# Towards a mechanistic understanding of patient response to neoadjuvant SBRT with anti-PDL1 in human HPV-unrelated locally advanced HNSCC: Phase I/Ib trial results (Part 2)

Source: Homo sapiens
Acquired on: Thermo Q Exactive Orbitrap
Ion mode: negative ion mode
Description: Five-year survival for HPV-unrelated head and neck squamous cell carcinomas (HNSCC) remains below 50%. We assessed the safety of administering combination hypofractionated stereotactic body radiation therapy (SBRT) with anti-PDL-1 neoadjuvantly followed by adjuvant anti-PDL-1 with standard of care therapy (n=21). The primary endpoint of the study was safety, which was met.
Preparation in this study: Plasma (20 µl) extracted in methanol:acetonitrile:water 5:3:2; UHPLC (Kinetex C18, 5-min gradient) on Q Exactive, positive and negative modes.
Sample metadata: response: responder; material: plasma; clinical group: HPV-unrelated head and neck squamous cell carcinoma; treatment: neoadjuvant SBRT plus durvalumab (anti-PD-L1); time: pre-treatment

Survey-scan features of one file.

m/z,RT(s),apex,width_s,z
126.019,59,1.0e4,9,-
238.834,59,8.0e3,5,-
189.931,59,7.8e3,3,-
136.931,59,1.8e4,10,-
200.836,59,1.4e4,8,-
157.051,59,1.3e4,8,-
188.010,59,1.0e4,5,-
108.055,59,8.2e3,4,-
222.937,59,7.1e3,3,-
173.994,59,1.6e4,3,-
133.051,59,1.3e4,8,-
79.016,59,8.3e3,8,-
105.018,60,2.0e4,15,-
94.003,60,4.4e4,3,-
118.003,60,2.4e4,4,-
121.998,60,1.9e4,2,-
107.995,60,1.6e4,2,-
135.018,60,1.2e4,10,-
778.716,60,1.1e4,6,-
149.034,60,8.9e3,2,-
206.871,60,1.0e4,17,-
201.025,61,2.4e4,6,-
271.844,61,2.3e4,5,-
668.720,61,2.0e4,8,-
112.014,61,1.9e4,4,-
594.749,61,1.7e4,2,-
253.809,61,1.9e5,13,-
710.738,61,1.7e5,11,1
696.715,61,1.4e5,7,-
648.739,61,9.2e4,7,-
194.891,61,8.5e4,11,-
415.829,61,7.2e4,2,-
193.910,61,6.7e4,13,-
131.070,61,5.8e4,10,-
314.963,61,5.6e4,2,-
295.807,61,5.0e4,43,-
349.917,61,4.1e4,3,-
743.724,61,3.8e4,4,-
590.753,61,3.3e4,4,-
740.759,61,3.3e4,4,-
373.940,61,3.2e4,2,-
500.845,61,3.1e4,3,-
299.802,61,3.0e4,52,-
346.953,61,3.0e4,3,-
758.692,61,2.5e4,4,-
761.691,61,2.5e4,7,-
760.692,61,2.3e4,5,-
122.031,61,2.1e4,5,-
129.018,61,2.0e4,6,-
704.773,61,2.0e4,3,-
373.818,61,1.5e4,5,-
628.756,61,1.5e4,4,-
716.784,61,1.5e4,4,-
455.809,61,1.4e4,4,-
762.657,61,1.3e4,9,-
472.850,61,1.3e4,3,-
83.032,61,1.3e4,13,-
173.046,61,1.2e4,10,-
414.844,61,1.2e4,3,-
420.676,61,1.1e4,4,-
207.105,61,1.0e4,3,-
287.916,61,9.9e3,3,-
66.016,61,8.4e3,3,-
474.865,62,1.8e5,3,1
456.855,62,1.2e5,3,1
358.953,62,9.1e4,4,-
481.886,62,7.9e4,2,-
730.699,62,7.8e4,7,1
174.889,62,4.4e4,44,-
374.948,62,3.1e4,3,-
636.759,62,2.7e4,10,-
390.943,62,2.2e4,3,-
475.813,62,2.1e4,3,-
227.916,62,1.6e4,5,-
473.857,62,1.6e4,2,-
156.066,62,1.6e4,5,-
187.050,62,1.5e4,6,-
584.767,62,1.4e4,4,-
272.953,62,1.3e4,3,-
775.706,62,1.1e4,8,-
219.041,62,9.7e3,2,-
740.675,62,1.8e5,3,1
726.743,62,7.6e4,6,1
501.852,62,3.2e4,3,-
459.818,62,2.6e4,3,-
468.855,62,2.4e4,2,-
99.007,62,2.0e4,13,-
210.900,62,1.5e4,6,-
360.969,62,1.5e4,3,-
111.055,62,1.2e4,12,-
299.875,62,1.2e4,3,-
774.709,62,9.0e3,2,-
235.072,62,8.2e3,3,-
681.753,62,1.6e5,11,1
91.029,62,1.5e5,34,-
518.855,62,9.9e4,4,1
756.736,62,9.1e4,5,1
142.899,62,8.6e4,47,-
712.688,62,6.7e4,7,1
161.986,62,4.7e4,4,-
